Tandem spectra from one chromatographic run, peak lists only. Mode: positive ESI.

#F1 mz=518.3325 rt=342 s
129.0503	3
174.0974	4
185.0920	2
203.1311	2
210.1541	7
214.1190	3
228.1589	52
229.1659	10
242.1746	100
243.1795	17
244.1905	2
260.1890	3
262.1080	4
307.1970	3
317.1733	3
321.9504	2
329.2190	2
356.2029	5
357.2007	5
358.2613	6
368.9697	3
369.2406	2
372.2757	30
373.2797	6
374.2751	3
387.2480	2
518.3315	14

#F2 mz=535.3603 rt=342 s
110.0561	9
136.0796	8
140.0706	9
167.0386	6
171.0108	8
179.1057	7
193.0402	8
210.1498	24
228.1584	86
229.1615	46
239.0185	7
242.1755	100
243.1707	11
253.1281	9
257.1096	10
283.1520	6
299.1360	8
329.2105	6
349.1974	6
358.2585	6
372.2741	26
373.2834	17
475.0440	7
518.3337	46
519.3344	29
533.3121	6
533.3773	28
535.3536	5

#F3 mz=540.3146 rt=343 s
185.1167	4
212.0802	2
214.1420	3
225.0906	2
228.1597	68
229.1610	14
235.1673	2
242.1744	81
243.0997	2
243.1767	10
244.1791	2
265.1554	3
299.1460	8
313.1624	15
358.2644	9
359.2586	3
372.2762	21
373.2750	10
374.2803	2
380.2413	3
394.2520	2
412.2326	2
420.1106	2
423.1769	2
424.4714	2
468.2485	3
538.4055	2
540.3162	100

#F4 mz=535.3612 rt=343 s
165.0613	8
169.0916	9
173.0840	9
186.1135	7
196.1326	8
209.1542	7
210.1479	17
213.1415	12
227.1294	9
228.1599	100
229.1521	7
242.1716	73
247.1647	9
324.1734	10
356.2026	14
357.2036	8
358.2553	71
359.2690	16
372.2717	43
373.2713	26
415.3459	12
456.1732	12
489.2038	10
495.2053	9
518.3269	49
519.3411	10
520.3425	9
533.2523	12

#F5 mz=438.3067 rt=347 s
99.0366	3
101.0970	4
109.0979	4
126.0316	4
141.0950	4
145.1210	100
146.1252	6
195.0926	3
203.1019	4
219.1320	3
237.1369	3
248.1216	3
277.1637	20
278.1638	3
303.1790	11
305.1788	3
323.2299	3
385.1453	2
405.1520	2
421.2768	15
422.2843	8
438.3039	15

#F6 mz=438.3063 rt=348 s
89.0579	6
99.0435	2
101.0952	2
145.1210	100
146.1253	11
147.0777	2
179.0708	2
202.0603	3
248.1128	2
259.1512	12
260.1594	2
277.1640	24
278.1644	6
303.1815	33
304.1832	9
309.1805	2
322.3132	3
381.0066	2
401.1720	3
421.2765	40
422.2746	13
438.3070	24

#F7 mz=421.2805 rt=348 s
89.0590	20
99.0403	2
101.0611	2
101.0934	4
145.1217	100
146.1245	14
159.0579	2
178.0935	2
259.1564	4
260.1514	3
263.1617	3
277.1659	9
303.1763	28
304.1825	4
305.1821	3
384.2521	2
419.2901	3

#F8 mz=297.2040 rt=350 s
109.0964	15
167.1082	15
169.1550	21
231.1167	23
239.1028	24
247.0235	14
273.1007	26
277.1873	10
279.2228	8
295.2158	10
297.2003	100

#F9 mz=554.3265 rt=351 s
106.0738	9
109.0644	7
109.1003	9
159.1144	12
170.1465	10
192.1831	7
193.1558	8
197.1969	7
217.1623	11
223.0981	7
232.1319	24
233.1409	8
241.2109	9
242.1729	100
243.1736	10
297.2039	7
313.1700	20
333.2367	8
369.1595	7
372.2759	80
373.2801	11
374.2849	11
441.1958	9
449.1956	10
453.2078	7
551.3531	8
552.3040	10
554.3241	81

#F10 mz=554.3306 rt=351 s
115.9645	6
125.0927	8
133.0803	8
143.1112	8
160.1166	5
162.9942	6
177.1624	6
185.1194	8
207.0479	6
219.1345	6
227.1275	7
230.1127	6
235.1318	6
242.1722	94
264.1230	8
313.1651	14
349.1761	5
372.2735	36
373.2751	16
388.1056	5
391.2294	6
403.2433	7
473.1995	7
490.2018	7
495.2121	6
520.2910	5
551.2978	6
554.3300	100

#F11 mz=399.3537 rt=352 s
95.0891	2
101.0637	3
107.0850	3
157.0697	2
207.1135	3
211.1690	2
239.2392	3
296.2953	100
297.2952	29
298.3136	2
399.3553	28

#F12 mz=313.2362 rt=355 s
165.0515	77
165.1249	69
201.1636	68
244.1819	100
297.2444	88

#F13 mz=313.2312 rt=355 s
94.0736	7
143.0732	9
243.2150	4
311.1780	5
313.2349	100

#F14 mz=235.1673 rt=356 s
86.0929	100
165.0985	44
167.0817	35
193.9426	68
212.9569	34
229.9380	45
233.1827	52

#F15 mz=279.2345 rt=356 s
95.9596	8
123.1163	10
147.1179	14
149.0211	8
171.1393	12
191.1464	11
195.1318	5
216.9713	10
217.1538	11
235.1350	10
237.1808	11
241.9966	4
242.0442	14
261.0293	13
261.2001	9
279.2315	100

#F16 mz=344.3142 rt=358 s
124.0784	30
155.0448	30
187.1215	46
199.0964	33
259.2543	42
283.2654	100
286.1485	25
287.1684	28
309.2651	12
325.2192	41
342.1926	23
342.3113	45

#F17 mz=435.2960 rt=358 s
139.1190	11
145.1188	65
155.0697	42
156.0762	20
163.1311	39
164.1373	13
168.0408	12
173.0811	16
217.1073	39
249.1437	12
252.1592	13
253.0745	12
254.1931	13
255.1594	100
261.1306	11
273.1741	34
275.9402	6
291.1720	13
317.1955	89
318.1938	8
331.2550	17
332.2916	11
350.2229	12
397.3041	8
407.1259	8
430.1913	6
433.1745	9
433.4129	10

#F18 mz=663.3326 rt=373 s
133.0871	4
148.0911	3
155.0992	4
161.1306	3
196.1085	2
202.1064	3
221.1380	5
227.1324	3
239.0867	3
292.2383	3
337.1565	2
339.1599	3
380.2736	3
393.2046	2
433.2832	3
447.1870	2
462.9935	3
539.3606	3
543.3914	7
544.4035	5
564.4258	3
588.1143	2
620.3128	3
645.2292	2
656.5613	2
661.4302	4
661.4713	2
663.3347	100

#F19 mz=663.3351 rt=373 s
89.0621	2
173.0960	1
189.0178	1
199.1257	2
209.1332	1
223.1356	1
237.0629	1
239.0814	3
243.1535	2
253.1049	2
265.0929	1
289.2118	1
323.0793	1
339.1704	1
355.2299	2
373.2392	1
415.2581	1
455.3461	2
484.1153	2
543.3868	10
544.3951	2
545.1187	2
561.3878	2
583.3633	1
584.4450	2
660.3715	2
661.3516	1
663.3361	100

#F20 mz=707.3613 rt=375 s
133.0835	5
175.0911	3
176.1053	3
177.0924	2
177.1089	4
179.1361	2
233.1546	3
237.0690	2
267.1230	2
273.1606	2
284.1610	2
359.2207	2
363.2402	2
365.2666	3
382.2346	2
403.2403	2
454.0810	2
485.3321	2
587.4083	11
588.4321	4
589.3387	3
605.4288	3
607.4359	3
627.4749	3
630.3137	3
669.0939	2
691.4391	2
707.3633	100

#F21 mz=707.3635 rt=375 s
133.0874	8
159.1427	3
207.0450	3
228.1381	6
249.0778	2
271.1477	5
283.1864	3
287.1451	4
294.1331	4
331.2570	3
345.2036	3
349.1866	3
383.2107	6
394.2884	3
407.2181	4
431.1930	4
446.3020	4
475.2054	3
475.2671	3
481.1738	3
522.3516	4
587.4121	17
588.4154	4
606.4212	4
608.4276	3
657.3376	3
705.4044	4
707.3600	100

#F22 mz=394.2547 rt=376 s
125.0807	12
171.1095	10
219.2056	9
228.1610	87
239.1683	7
250.1498	15
251.1363	12
273.0769	8
279.1608	12
286.1010	5
305.1644	6
311.2562	10
321.2766	7
331.0579	6
333.2050	4
358.2783	15
378.2804	22
394.2527	100

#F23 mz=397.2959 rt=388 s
89.0631	31
93.0656	7
95.0822	8
103.0645	17
121.0618	7
127.1468	19
149.1025	11
153.1034	2
159.1151	9
165.0912	41
173.0896	8
193.1918	3
209.1250	9
243.1745	8
245.0692	11
259.1550	8
271.1565	100
272.1524	17
273.1553	6
281.1880	6
291.2274	7
297.1636	5
309.2931	12
331.1828	5
355.1724	7
372.2074	4
378.2939	9
397.2937	55

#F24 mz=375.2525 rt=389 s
173.1332	7
227.1008	8
229.0731	4
246.0790	8
259.1982	4
283.1465	7
315.2169	5
316.2215	8
319.3016	10
359.2371	5
375.2480	100

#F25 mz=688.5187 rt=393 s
121.1009	9
133.0823	13
166.0980	16
219.0623	13
237.1256	5
240.1401	9
247.1260	8
292.1249	8
309.1891	6
328.2487	6
355.1419	11
383.1317	7
387.2456	10
399.8985	5
427.2587	8
437.3312	8
441.3157	10
479.3282	7
484.3614	6
527.2911	6
545.3535	6
547.3508	11
628.4257	7
671.5022	6
672.5466	9
677.9711	5
685.4698	7
688.5277	100

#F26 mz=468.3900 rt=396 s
85.1018	11
117.0684	5
125.1354	6
133.0828	5
134.0899	13
153.0912	7
159.1156	8
177.1082	18
178.1034	5
195.1313	8
205.1911	6
213.2123	7
221.1343	11
233.1853	5
242.1470	5
257.2451	12
283.1765	19
284.1852	6
322.2586	7
375.3116	5
385.2629	9
422.3612	5
427.2245	8
446.2141	7
451.3665	100
452.3654	35
453.3787	7
468.3843	63

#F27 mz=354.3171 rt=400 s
89.0385	5
95.0181	8
99.0628	7
129.0728	8
147.0877	11
159.0717	7
164.9236	9
183.1024	8
205.0108	8
207.1687	9
231.2121	6
233.0163	10
267.2491	9
287.0126	8
293.2039	7
295.2737	5
299.2373	7
300.2445	7
312.1754	6
313.2927	29
331.3025	100
332.3079	8
332.3246	10
335.0706	9
345.2359	5
349.3268	22

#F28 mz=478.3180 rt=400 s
109.0766	11
109.1027	11
187.9994	4
189.1655	10
213.1621	11
228.1553	62
228.2792	3
256.8795	4
268.1535	28
269.1497	23
281.0428	8
310.1653	100
310.9784	4
312.1422	18
327.1791	7
337.2842	8
359.2427	5
375.2221	5
385.3206	24
392.2471	17
437.1885	8
437.2987	14
446.2780	7
460.2995	8
475.3477	11
476.2856	8

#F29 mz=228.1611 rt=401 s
154.1200	15
185.1335	9
191.1764	4
228.1600	100

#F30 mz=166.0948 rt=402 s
120.0799	12
124.0908	43
138.0610	15
139.9577	14
162.0107	15
166.0954	100

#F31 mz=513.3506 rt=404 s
90.0618	8
131.0723	10
152.0075	9
165.0918	8
165.1302	11
188.1715	8
193.0978	13
207.1316	9
227.2110	6
239.1084	9
248.1396	9
250.1561	9
261.1429	7
271.1142	7
279.1985	7
293.0871	7
298.2742	8
311.1891	8
332.1605	10
341.2972	8
373.2727	7
397.2594	6
456.3010	7
481.3244	8
481.3586	7
495.3319	8
511.3389	26
513.3497	100

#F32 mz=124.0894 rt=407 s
123.0962	5
123.9670	4
124.0373	19
124.0871	100

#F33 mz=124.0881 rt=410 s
123.0917	5
124.0382	12
124.0867	100
124.1362	1

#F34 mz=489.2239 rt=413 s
81.0298	8
85.1014	5
93.0607	6
105.0689	100
106.0753	7
118.0852	8
123.0444	6
129.0493	6
149.1294	6
165.0886	6
177.1079	5
202.0916	5
203.1007	5
209.1482	6
221.1390	7
249.1108	24
251.0905	6
256.2260	5
263.0963	6
264.2326	5
293.0982	9
369.1664	8
391.3463	12
431.2262	5
443.1853	6
485.2697	5
487.3529	23
489.2236	25

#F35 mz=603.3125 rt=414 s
173.1334	6
175.0967	5
177.1598	6
249.1144	5
253.1145	5
253.1484	5
257.1563	5
262.2296	4
267.0865	6
284.1333	5
285.1837	7
299.2297	6
325.1975	5
339.2805	5
343.2284	4
346.2579	7
357.1479	4
370.1726	6
376.1694	5
397.3081	4
439.2721	7
483.3878	6
524.3337	4
524.4257	6
569.3104	5
578.1532	4
601.4250	4
603.3184	100

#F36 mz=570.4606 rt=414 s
104.0465	12
113.1314	14
166.0946	8
177.1148	22
203.1412	14
215.1337	11
222.1436	10
225.1166	16
245.1996	10
271.2600	12
303.1844	14
305.1768	10
325.2033	12
331.1694	12
354.2096	12
369.2445	10
372.2665	9
391.2612	11
427.3080	10
427.3631	11
481.3562	9
511.2690	10
511.3161	13
551.3883	10
553.4403	44
554.4228	23
568.4723	12
570.4648	100

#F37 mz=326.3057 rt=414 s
121.0999	6
245.0809	27
303.2687	16
307.2482	32
308.2940	24
326.3083	100

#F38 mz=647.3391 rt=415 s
97.1039	2
133.0861	2
142.0929	2
175.0967	1
181.0850	2
216.9185	2
239.0900	4
262.2208	2
275.1748	1
277.1768	2
287.1479	2
295.2070	2
337.2077	1
347.1097	2
347.1781	2
347.2201	2
357.1483	2
365.2511	2
371.1952	2
372.2579	2
483.3679	3
527.3964	10
528.3980	5
529.3925	3
567.4570	3
625.4427	2
645.3660	3
647.3411	100

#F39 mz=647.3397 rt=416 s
93.0700	2
135.0800	1
163.1102	2
167.0905	2
173.1206	2
177.1113	2
191.1115	2
209.1504	2
219.1408	2
235.1519	3
239.0932	2
265.1062	3
272.9113	1
275.1498	2
281.1382	2
302.0401	2
307.2076	1
351.1866	1
400.3084	2
410.3327	2
419.2849	1
523.3549	2
527.3856	15
528.3958	2
567.4486	4
645.4131	2
645.4524	2
647.3413	100

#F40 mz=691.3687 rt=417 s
117.0876	2
174.0999	1
175.1318	2
187.0921	2
189.1205	2
197.1613	2
202.1057	2
239.0899	3
269.0670	1
285.2832	1
291.2064	2
339.2936	1
368.2029	1
371.2229	2
415.2284	3
437.2920	2
482.3393	2
571.4246	10
572.4215	4
587.4203	2
588.4188	1
590.4263	2
591.4429	1
611.3835	2
611.4678	3
671.3669	1
672.3886	1
691.3669	100

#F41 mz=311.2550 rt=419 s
79.0525	6
110.1042	9
217.1917	7
225.0749	9
252.0365	7
257.2350	8
303.1762	8
309.1669	6
311.2542	100

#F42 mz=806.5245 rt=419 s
119.0847	3
121.0730	3
129.0532	5
165.0934	2
168.1133	1
173.0798	60
173.1412	2
174.0848	7
175.0845	2
177.1161	2
191.1060	3
217.1088	3
218.1149	2
247.1372	2
247.2011	6
248.2109	3
253.1413	2
255.1553	3
289.1772	1
289.2504	3
291.2288	10
292.2376	3
321.1393	1
323.1635	2
349.1918	2
552.7136	2
721.5091	2
806.5272	100

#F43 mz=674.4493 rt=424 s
99.0443	7
101.0570	10
121.0588	4
127.1451	4
129.0529	24
173.0799	80
174.0890	12
175.0932	11
223.0942	5
241.2038	4
247.2061	22
252.1330	4
255.1575	6
261.1270	4
291.2314	16
292.2365	5
335.1589	3
335.2562	6
384.3061	5
445.2474	4
457.3016	6
460.2750	4
473.3727	4
584.4135	4
657.4570	5
671.4485	5
672.5321	7
674.4468	100

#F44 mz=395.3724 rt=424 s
97.1025	14
105.0714	13
119.0860	11
133.0971	21
145.1032	10
153.1611	27
159.1182	42
160.1204	24
174.1434	15
187.0251	31
201.1719	17
203.1711	13
220.0239	17
229.1895	19
241.2003	11
243.2106	21
247.2447	16
261.1834	16
275.2803	11
283.2456	9
301.2911	9
311.1889	14
311.2647	11
317.3056	13
325.2841	11
362.0751	12
395.3682	100

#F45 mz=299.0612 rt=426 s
101.0692	9
167.1045	7
189.1038	2
209.0099	8
226.9230	5
240.1197	8
249.9853	2
265.0235	8
266.0263	13
267.0013	17
267.9971	4
268.9983	9
271.2215	11
275.2543	9
281.0471	21
283.0287	37
284.0284	7
285.0244	7
286.0294	4
297.2716	7
299.0619	100

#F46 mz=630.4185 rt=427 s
89.0619	6
98.0753	4
99.0436	5
117.0932	6
129.0569	11
160.1192	3
171.0775	3
173.0803	71
174.0853	8
177.1229	3
201.0410	3
209.1133	3
228.1600	3
237.2320	3
247.2067	14
291.2293	12
301.1446	4
309.2082	4
327.2779	2
355.0597	3
363.2520	3
405.2752	3
415.2558	3
449.2912	3
513.3661	4
521.3367	3
628.4009	5
630.4201	100

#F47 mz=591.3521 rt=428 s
109.0646	2
115.0726	2
121.1052	3
187.1462	2
197.1395	2
197.2236	2
215.1449	2
256.0910	2
262.9998	2
283.2620	2
284.2624	2
285.0100	1
302.2866	2
349.3063	1
384.3206	2
411.3636	26
412.3660	14
413.3741	2
429.3618	3
430.3762	2
435.2730	1
465.2084	3
491.3757	2
505.2359	2
589.3019	2
589.4247	6
589.5478	2
591.3497	100

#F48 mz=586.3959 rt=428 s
101.0614	11
129.0602	5
133.0852	4
165.1013	4
167.1060	6
173.0810	97
175.0873	5
191.1832	5
195.1416	5
210.1238	5
235.1380	5
246.1765	4
253.0971	4
263.2310	5
291.2480	9
294.1721	7
343.1227	4
361.2345	5
371.2297	5
399.2660	6
404.2521	4
441.3672	5
481.2412	4
488.4883	4
529.3698	4
566.3971	5
584.4880	4
586.3938	100

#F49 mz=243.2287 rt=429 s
127.1140	23
183.1703	9
243.2325	100

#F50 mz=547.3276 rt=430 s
100.0465	2
123.0393	3
173.0798	2
182.0606	3
188.0742	3
196.0745	3
227.1524	3
227.1876	2
228.1579	3
229.1613	3
245.1595	2
249.2196	2
284.1188	2
324.2901	2
329.2080	2
332.2549	2
335.1973	2
347.2246	3
393.3099	2
411.2015	3
422.1895	2
461.2044	2
477.3276	3
487.2949	2
545.0139	2
545.3384	3
545.3983	15
547.3224	100

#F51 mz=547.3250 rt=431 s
101.0665	6
111.0775	2
182.0538	8
195.1363	3
201.1580	4
240.0836	5
245.2245	5
246.1854	3
263.1496	1
270.1033	1
305.2094	2
319.1884	3
353.2404	2
372.2843	3
375.2527	3
377.1934	3
379.2114	3
399.2726	3
425.2675	3
461.2133	4
463.4083	3
480.3578	3
495.3023	2
544.0720	2
545.2430	4
545.3428	14
545.4014	42
547.3260	100

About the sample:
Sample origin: Homo sapiens
MS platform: maXis
Study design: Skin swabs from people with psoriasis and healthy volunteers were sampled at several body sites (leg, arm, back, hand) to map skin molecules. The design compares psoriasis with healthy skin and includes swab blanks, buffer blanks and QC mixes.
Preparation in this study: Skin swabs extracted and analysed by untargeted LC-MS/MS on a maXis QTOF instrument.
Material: skin swab
Clinical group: healthy
Project: Skin psoriasis molecular cartography study - full data - Subject 1-22
